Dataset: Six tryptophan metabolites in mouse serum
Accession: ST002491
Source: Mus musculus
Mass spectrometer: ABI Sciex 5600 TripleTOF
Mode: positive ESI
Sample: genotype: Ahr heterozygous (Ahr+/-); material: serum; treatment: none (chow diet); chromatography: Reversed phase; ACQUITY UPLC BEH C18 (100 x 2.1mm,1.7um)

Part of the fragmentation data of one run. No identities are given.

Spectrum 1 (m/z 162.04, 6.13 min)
(52.019 29)
(56.966 46)
(70.063 118)
(72.937 52)
(73.028 1000)
(80.962 36)
(91.060 38)
(98.962 80)
(105.071 62)
(116.046 22)
(116.070 217)
(134.070 70)
(144.040 207)
(147.014 49)

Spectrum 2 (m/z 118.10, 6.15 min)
(55.934 224)
(58.065 1000)
(59.074 259)
(71.928 178)
(72.937 540)
(89.939 206)

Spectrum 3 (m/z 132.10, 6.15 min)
(55.933 297)
(71.925 169)
(71.931 56)
(72.937 690)
(73.935 38)
(73.940 114)
(77.038 155)
(86.094 61)
(90.903 1000)
(117.073 96)

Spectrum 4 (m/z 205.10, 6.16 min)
(79.053 669)
(115.053 807)
(118.062 736)
(130.921 517)
(146.060 1000)
(149.020 367)
(159.090 190)
(205.101 215)

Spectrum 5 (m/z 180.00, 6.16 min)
(120.953 1000)

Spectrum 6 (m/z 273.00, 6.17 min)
(99.978 130)
(125.965 110)
(125.993 146)
(151.007 120)
(156.979 909)
(157.084 122)
(157.980 372)
(184.977 266)
(186.021 266)
(195.041 227)
(197.066 183)
(201.114 138)
(213.046 143)
(214.005 1000)
(215.082 191)
(216.095 335)
(232.009 248)
(232.024 867)

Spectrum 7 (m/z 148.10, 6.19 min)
(61.925 128)
(77.041 1000)
(103.052 413)
(120.046 535)
(120.075 178)
(130.027 742)
(132.084 374)

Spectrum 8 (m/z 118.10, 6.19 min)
(55.056 14)
(55.934 157)
(56.046 14)
(56.940 53)
(58.065 1000)
(59.072 342)
(71.929 243)
(72.938 592)
(76.927 66)
(89.932 27)
(89.942 120)

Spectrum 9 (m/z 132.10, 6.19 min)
(55.931 141)
(55.937 40)
(56.932 20)
(62.927 191)
(71.930 331)
(72.930 46)
(72.937 333)
(73.939 368)
(77.038 141)
(86.098 50)
(89.943 203)
(90.902 1000)
(90.939 127)
(113.956 128)

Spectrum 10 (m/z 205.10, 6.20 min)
(86.005 451)
(91.056 232)
(115.052 608)
(118.064 352)
(119.086 88)
(129.069 184)
(130.925 417)
(131.993 712)
(132.078 373)
(144.079 97)
(159.007 204)
(163.109 207)
(178.006 324)
(188.073 1000)
(205.103 348)

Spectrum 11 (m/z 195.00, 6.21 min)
(55.053 78)
(56.965 237)
(79.060 93)
(91.052 1000)
(93.072 101)
(133.068 121)
(134.042 364)
(135.037 122)
(135.081 244)
(163.070 268)
(177.056 419)

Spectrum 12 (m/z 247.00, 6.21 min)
(210.874 1000)

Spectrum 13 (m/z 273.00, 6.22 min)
(55.933 703)
(201.108 666)
(255.066 1000)

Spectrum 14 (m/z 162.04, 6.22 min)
(65.037 42)
(72.936 15)
(73.027 877)
(89.038 322)
(116.048 482)
(116.070 343)
(120.051 95)
(144.042 1000)

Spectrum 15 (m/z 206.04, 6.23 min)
(158.103 994)
(160.101 1000)
(164.900 254)

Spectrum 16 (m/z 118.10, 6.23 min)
(55.934 186)
(56.941 12)
(58.064 1000)
(59.072 276)
(59.078 59)
(59.928 30)
(71.929 187)
(72.936 636)
(76.930 41)
(89.939 187)
(91.050 22)

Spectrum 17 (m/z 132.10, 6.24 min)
(55.934 63)
(56.053 42)
(62.925 74)
(62.931 15)
(71.930 120)
(72.935 521)
(73.937 326)
(77.040 74)
(89.938 106)
(90.903 1000)
(90.941 160)
(104.048 19)
(113.964 20)

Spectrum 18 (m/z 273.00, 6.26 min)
(123.079 1000)

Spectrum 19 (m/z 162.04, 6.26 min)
(70.064 380)
(72.938 47)
(73.028 1000)
(89.042 157)
(116.066 119)
(116.074 134)
(144.043 249)

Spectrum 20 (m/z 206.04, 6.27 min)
(70.067 610)
(73.029 623)
(143.066 654)
(160.014 692)
(160.084 923)
(160.114 692)
(188.032 1000)
(206.043 785)

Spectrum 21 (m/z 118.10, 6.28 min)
(55.933 344)
(56.050 32)
(56.942 16)
(58.065 1000)
(59.073 264)
(59.927 25)
(59.932 25)
(71.930 336)
(72.937 633)
(76.929 90)
(76.934 42)
(76.944 19)
(89.941 51)

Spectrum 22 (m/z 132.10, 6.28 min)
(55.932 191)
(56.931 18)
(62.928 192)
(71.929 233)
(72.938 494)
(73.937 270)
(86.097 67)
(89.937 91)
(89.945 23)
(90.903 1000)
(90.941 324)
(113.951 51)
(132.100 55)

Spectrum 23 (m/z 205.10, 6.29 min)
(55.934 77)
(67.057 339)
(74.942 90)
(130.066 236)
(130.922 473)
(143.082 247)
(146.054 1000)
(159.008 913)
(159.024 261)
(187.081 424)
(188.066 567)

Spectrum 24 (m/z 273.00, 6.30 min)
(97.099 1000)

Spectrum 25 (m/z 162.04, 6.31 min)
(57.932 52)
(58.938 18)
(62.980 54)
(70.066 162)
(70.073 38)
(73.027 1000)
(89.037 21)
(98.961 306)
(116.070 376)
(126.967 51)
(143.897 109)

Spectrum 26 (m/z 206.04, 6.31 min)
(55.020 130)
(73.029 113)
(103.056 89)
(117.052 143)
(118.061 143)
(118.074 95)
(132.047 151)
(132.084 454)
(135.978 102)
(136.991 154)
(160.079 806)
(160.110 445)
(178.122 59)
(188.072 1000)
(192.982 244)

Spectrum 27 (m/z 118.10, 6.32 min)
(55.933 175)
(56.046 25)
(56.941 107)
(58.065 1000)
(59.071 262)
(59.930 59)
(61.928 26)
(71.929 288)
(72.936 888)
(89.938 170)
(91.054 21)
(100.943 44)

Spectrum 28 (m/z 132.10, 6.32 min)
(51.020 41)
(55.934 152)
(56.935 153)
(62.928 291)
(62.983 23)
(71.928 197)
(72.933 275)
(72.945 74)
(73.936 274)
(89.937 110)
(89.944 82)
(90.902 1000)
(90.940 182)

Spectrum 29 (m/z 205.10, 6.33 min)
(87.099 371)
(105.072 203)
(118.064 252)
(118.072 144)
(119.072 148)
(130.062 151)
(130.921 720)
(131.039 151)
(132.081 578)
(144.080 715)
(146.064 1000)
(149.020 162)
(158.112 83)
(159.126 417)
(163.975 254)
(171.942 174)
(187.052 91)
(188.074 544)

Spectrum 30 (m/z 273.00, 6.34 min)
(55.051 37)
(72.937 42)
(82.959 23)
(86.063 69)
(113.975 27)
(114.978 80)
(120.972 693)
(126.982 84)
(148.961 61)
(148.966 152)
(152.996 234)
(164.872 128)
(171.006 521)
(196.986 519)
(213.824 109)
(214.997 1000)
(216.007 110)
